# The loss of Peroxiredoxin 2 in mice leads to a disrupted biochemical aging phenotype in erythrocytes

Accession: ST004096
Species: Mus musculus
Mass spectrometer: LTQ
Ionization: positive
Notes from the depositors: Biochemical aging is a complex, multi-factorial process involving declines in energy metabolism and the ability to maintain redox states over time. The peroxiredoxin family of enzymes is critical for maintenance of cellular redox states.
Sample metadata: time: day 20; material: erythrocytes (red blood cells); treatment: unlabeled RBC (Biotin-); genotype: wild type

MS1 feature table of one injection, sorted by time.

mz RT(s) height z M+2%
632.1 310 1.3e4 - -
487.3 310 1.2e4 - -
156.3 310 1.1e4 - -
640.4 310 1.1e4 - -
857.2 310 1.0e4 - -
454.3 310 5.1e4 - -
668.9 310 4.8e4 - -
243.3 310 4.7e4 - -
271.1 310 4.7e4 - -
478.9 310 4.2e4 - -
537.1 310 3.0e4 - -
351.2 310 2.7e4 - -
616.4 310 2.6e4 1 -
786.6 310 2.2e4 - -
509.2 310 1.9e4 - -
580.5 310 1.6e4 - -
527.3 310 1.4e4 - -
802.2 310 1.2e4 - -
595.4 310 1.0e4 - -
784.4 310 4.1e4 1 -
350.3 310 3.6e4 - -
540.2 310 2.2e4 - -
503.9 310 1.9e4 - -
132.2 310 1.3e4 - -
639.4 310 1.3e4 - -
560.2 310 1.2e4 - -
398.3 311 5.9e4 - -
750.4 311 5.1e4 - -
407.6 311 2.9e4 - -
754.3 311 2.5e4 - -
485.2 311 1.6e4 - -
829.4 311 1.6e4 - -
705.5 311 1.3e4 - -
368.3 311 6.0e4 - -
207.1 311 5.0e4 - -
477.4 311 4.9e4 - -
744.5 311 3.2e4 - -
808.3 311 1.7e4 - -
716.4 311 1.5e4 - -
465.2 311 4.5e4 - -
489.3 311 4.4e4 - -
488.5 311 3.9e4 - -
486.3 311 3.7e4 - -
490.4 311 3.1e4 - -
467.1 311 3.0e4 - -
404.3 311 2.9e4 - -
469.3 311 2.1e4 - -
457.6 311 2.0e4 - -
451.4 311 1.8e4 - -
753.7 311 1.7e4 - -
641.4 311 9.4e3 - -
460.1 312 5.3e4 - -
341.2 312 4.9e4 - -
503.3 312 4.2e4 - -
903.7 312 4.0e4 - -
664.5 312 2.7e4 - -
340.3 312 2.5e4 - -
447.0 312 2.5e4 - -
735.5 312 2.3e4 - -
756.3 312 2.2e4 1 -
685.1 312 2.1e4 - -
565.5 312 1.6e4 - -
659.7 312 1.2e4 - -
723.2 312 9.4e3 - -
349.2 312 4.8e4 - -
793.5 312 3.1e4 - -
704.5 312 2.5e4 - -
432.3 312 2.4e4 - -
310.4 312 2.3e4 - -
502.1 312 2.3e4 - -
575.2 312 1.9e4 - -
475.2 312 1.9e4 - -
600.3 312 1.9e4 - -
797.0 312 1.7e4 - -
867.5 312 1.5e4 - -
877.5 312 1.2e4 - -
162.1 312 1.0e4 - -
336.3 313 6.0e4 - -
667.2 313 5.6e4 - -
800.5 313 4.0e4 1 -
466.0 313 3.3e4 - -
642.5 313 2.4e4 - -
680.6 313 2.3e4 - -
767.4 313 1.9e4 - -
495.3 313 1.5e4 - -
497.2 313 1.1e4 - -
235.3 313 5.9e4 - -
195.3 313 3.4e4 - -
175.1 313 3.1e4 - -
216.1 313 2.3e4 - -
236.3 313 2.1e4 - -
802.4 313 2.0e4 - -
194.5 313 1.6e4 - -
581.6 313 1.4e4 - -
737.1 313 7.0e3 - -
320.2 313 5.8e4 - -
276.1 313 5.5e4 - -
791.5 313 5.4e4 - -
281.3 313 3.9e4 - -
412.5 313 3.2e4 - -
809.3 313 2.4e4 - -
483.2 313 1.9e4 - -
679.4 313 1.7e4 - -
496.3 313 1.5e4 - -
552.4 313 1.3e4 - -
118.2 313 7.3e3 - -
792.5 314 4.9e4 - -
228.3 314 2.8e4 - -
252.2 314 2.0e4 - -
766.3 314 1.8e4 - -
693.2 314 1.6e4 - -
661.6 314 1.6e4 - -
563.4 314 1.5e4 - -
448.3 314 1.5e4 - -
116.2 314 7.6e3 - -
363.2 314 3.9e4 - -
822.5 314 2.3e4 - -
630.3 314 1.8e4 - -
190.2 314 1.2e4 - -
558.4 314 1.2e4 - -
566.6 314 1.1e4 - -
727.1 314 1.0e4 - -
553.5 314 9.7e3 - -
439.2 315 4.6e4 - -
293.0 315 3.8e4 - -
242.3 315 3.7e4 - -
365.2 315 3.6e4 - -
315.2 315 3.4e4 - -
782.5 315 3.2e4 - -
548.4 315 2.3e4 - -
266.2 315 2.2e4 - -
573.3 315 2.1e4 - -
505.5 315 1.7e4 - -
596.2 315 1.6e4 - -
551.5 315 1.5e4 - -
541.3 315 1.5e4 - -
306.2 315 1.5e4 - -
601.4 315 1.3e4 - -
309.1 315 1.1e4 - -
424.2 315 4.8e4 - -
245.2 315 3.6e4 - -
465.3 315 2.9e4 - -
265.3 315 2.7e4 - -
482.2 315 2.7e4 - -
840.1 315 2.6e4 - -
406.1 315 2.1e4 - -
225.2 315 2.0e4 - -
282.2 315 2.0e4 - -
158.3 315 1.8e4 - -
428.1 315 1.8e4 - -
449.5 315 4.3e4 - -
784.0 315 4.0e4 - -
259.2 315 3.8e4 - -
829.6 315 3.4e4 - -
352.3 315 2.8e4 - -
806.2 315 2.7e4 - -
451.2 315 2.5e4 - -
178.2 315 2.1e4 - -
592.2 315 1.9e4 - -
595.5 315 1.9e4 - -
683.7 315 1.7e4 - -
545.2 315 1.6e4 - -
876.2 315 1.5e4 - -
856.3 316 4.7e4 - -
776.4 316 4.5e4 - -
830.3 316 3.8e4 - -
804.8 316 2.8e4 - -
840.8 316 1.9e4 - -
491.8 316 1.9e4 - -
838.4 316 1.8e4 - -
589.8 316 1.5e4 - -
815.2 316 1.2e4 - -
440.2 316 5.3e4 - -
422.3 316 4.3e4 - -
646.6 316 3.5e4 - -
482.0 316 3.0e4 - -
851.2 316 2.9e4 - -
857.4 317 5.5e4 - -
267.1 317 4.0e4 - -
745.6 317 3.7e4 - -
674.5 317 2.8e4 - -
828.5 317 2.8e4 - -
531.3 317 2.2e4 - -
640.5 317 1.4e4 - -
677.5 317 1.2e4 - -
310.2 317 4.1e4 - -
875.3 317 3.8e4 - -
864.1 317 3.6e4 - -
196.1 317 3.3e4 - -
824.8 317 3.2e4 1 -
766.9 317 2.9e4 - -
160.4 317 2.5e4 - -
672.8 317 2.0e4 - -
835.9 317 5.4e4 - -
227.2 317 5.4e4 - -
295.3 317 5.2e4 - -
829.3 317 4.7e4 - -
788.4 317 4.5e4 1 -
874.3 317 3.3e4 - -
296.2 317 3.3e4 - -
481.4 317 2.7e4 - -
590.5 317 2.3e4 - -
594.1 317 2.3e4 - -
740.9 317 2.0e4 - -
351.6 317 1.8e4 - -
250.5 317 1.7e4 - -
493.2 317 1.1e4 - -
118.3 317 9.5e3 - -
713.1 318 5.5e4 - -
720.1 318 5.4e4 - -
510.3 318 3.7e4 - -
712.6 318 3.4e4 1 -
718.1 318 3.0e4 - -
334.2 318 2.8e4 - -
572.3 318 2.7e4 - -
294.2 318 2.3e4 - -
710.8 318 2.1e4 - -
741.7 318 1.7e4 - -
827.7 318 1.1e4 - -
623.5 318 1.1e4 - -
830.9 318 3.5e4 - -
619.2 318 2.9e4 - -
608.2 318 2.3e4 - -
688.0 318 2.3e4 - -
899.4 318 1.8e4 - -
618.0 318 1.8e4 - -
728.8 319 6.2e4 - -
305.3 319 5.6e4 - -
458.1 319 5.3e4 - -
477.2 319 5.0e4 - -
547.4 319 4.7e4 - -
256.3 319 4.6e4 - -
722.7 319 4.2e4 1 -
751.3 319 3.6e4 - -
388.3 319 3.3e4 - -
724.7 319 3.0e4 - -
408.4 319 3.0e4 - -
104.2 319 2.2e4 - -
698.6 319 2.1e4 - -
457.5 319 1.8e4 - -
807.9 319 1.6e4 - -
226.3 319 1.5e4 - -
605.5 319 1.4e4 - -
675.8 319 1.2e4 - -
909.5 319 9.0e3 - -
168.2 319 3.9e4 - -
684.1 319 2.2e4 - -
482.3 319 2.0e4 - -
734.4 319 1.7e4 - -
739.2 319 1.7e4 - -
571.5 319 1.2e4 - -
604.3 319 9.6e3 - -
291.2 319 4.6e4 - -
809.7 319 4.0e4 - -
371.4 319 3.5e4 - -
727.5 319 3.4e4 - -
269.2 319 3.1e4 - -
532.3 319 2.4e4 - -
652.4 319 2.3e4 - -
508.1 319 2.3e4 - -
826.7 319 2.3e4 - -
758.4 319 2.0e4 - -
222.2 319 1.7e4 - -
549.4 319 1.4e4 - -
514.2 319 1.4e4 - -
643.1 319 1.4e4 - -
176.2 319 8.9e3 - -
872.5 319 8.7e3 - -
299.2 320 5.1e4 - -
129.1 320 3.3e4 - -
223.1 320 3.2e4 - -
729.3 320 3.2e4 - -
703.4 320 3.1e4 - -
393.2 320 2.9e4 - -
342.2 320 2.4e4 - -
351.2 320 1.7e4 - -
903.3 320 1.4e4 - -
733.2 320 1.4e4 - -
513.2 320 1.4e4 - -
194.2 320 1.3e4 - -
875.6 320 1.2e4 - -
219.2 320 1.2e4 - -
507.3 320 1.1e4 - -
891.1 320 1.1e4 - -
777.8 320 1.0e4 - -
743.5 320 5.8e4 - -
574.3 320 5.5e4 1 -
378.2 320 5.1e4 - -
764.5 320 5.0e4 1 -
286.1 320 5.0e4 - -
511.2 320 2.5e4 - -
254.2 320 2.2e4 - -
708.7 320 1.7e4 - -
699.6 320 1.6e4 - -
248.1 320 1.6e4 - -
497.2 320 1.5e4 - -
179.2 320 1.3e4 - -
131.2 320 1.3e4 - -
756.3 321 5.0e4 - -
758.8 321 3.2e4 - -
495.8 321 2.4e4 - -
374.2 321 2.4e4 - -
124.2 321 2.1e4 - -
250.1 321 1.7e4 - -
127.2 321 1.3e4 - -
390.4 321 6.1e4 - -
644.4 321 2.8e4 - -
506.2 321 2.6e4 - -
206.2 321 2.6e4 - -
537.4 321 2.1e4 - -
660.3 321 2.0e4 - -
536.1 321 1.7e4 - -
732.3 321 1.7e4 - -
609.3 321 1.6e4 - -
824.8 321 1.5e4 - -
162.0 321 1.2e4 - -
646.3 321 4.0e4 - -
705.8 321 2.5e4 - -
638.6 321 2.1e4 - -
669.5 321 2.0e4 - -
265.1 321 1.7e4 - -
221.3 321 1.6e4 - -
651.4 321 1.5e4 - -
719.5 321 1.5e4 - -
629.5 321 1.2e4 - -
601.1 321 1.1e4 - -
392.1 322 4.5e4 - -
379.3 322 4.0e4 - -
114.2 322 3.2e4 - -
706.9 322 2.1e4 - -
481.2 322 2.0e4 - -
387.2 322 3.6e4 - -
766.5 322 2.5e4 - -
184.2 322 2.2e4 - -
681.7 322 1.7e4 - -
731.4 322 1.2e4 - -
857.6 322 1.0e4 - -
143.1 322 9.8e3 - -
271.2 323 4.9e4 - -
309.2 323 4.7e4 - -
287.1 323 4.5e4 - -
289.2 323 4.4e4 - -
409.2 323 4.4e4 - -
500.1 323 4.0e4 - -
725.7 323 2.7e4 - -
826.3 323 2.2e4 - -
608.4 323 2.2e4 - -
233.2 323 2.0e4 - -
220.1 323 1.5e4 - -
148.2 323 1.1e4 - -
611.3 323 1.1e4 - -
194.2 323 1.0e4 - -
648.2 323 8.3e3 - -
758.5 323 3.4e4 - -
664.5 323 2.8e4 - -
779.4 323 2.4e4 - -
734.5 323 2.3e4 - -
729.7 323 1.8e4 - -
493.4 323 1.8e4 - -
577.5 323 1.6e4 - -
755.4 323 1.5e4 - -
621.5 323 1.5e4 - -
713.4 323 1.2e4 - -
791.5 323 5.1e4 - -
760.7 323 3.1e4 - -
806.8 323 2.9e4 - -
837.3 323 2.2e4 - -
823.5 323 2.0e4 - -
490.3 323 1.8e4 - -
787.5 323 1.7e4 - -
592.4 323 1.2e4 - -
193.2 323 9.5e3 - -
414.2 324 4.9e4 - -
264.1 324 4.4e4 - -
824.3 324 2.8e4 - -
807.5 324 2.6e4 - -
265.3 324 2.4e4 - -
622.3 324 2.2e4 - -
620.5 324 2.0e4 - -
782.4 324 2.0e4 - -
236.2 324 1.7e4 - -
501.0 324 1.5e4 - -
719.1 324 1.2e4 - -
352.2 324 5.6e4 - -
347.4 324 4.1e4 - -
240.2 324 2.4e4 - -
673.6 324 1.7e4 - -
687.5 324 1.6e4 - -
155.2 324 1.6e4 - -
452.3 324 1.5e4 - -
820.7 324 1.4e4 - -
488.3 325 4.3e4 - -
775.5 325 3.5e4 - -
317.2 325 3.5e4 - -
888.3 325 2.8e4 - -
843.6 325 2.7e4 - -
469.3 325 2.6e4 - -
468.2 325 2.4e4 - -
870.5 325 1.9e4 - -
614.1 325 1.9e4 - -
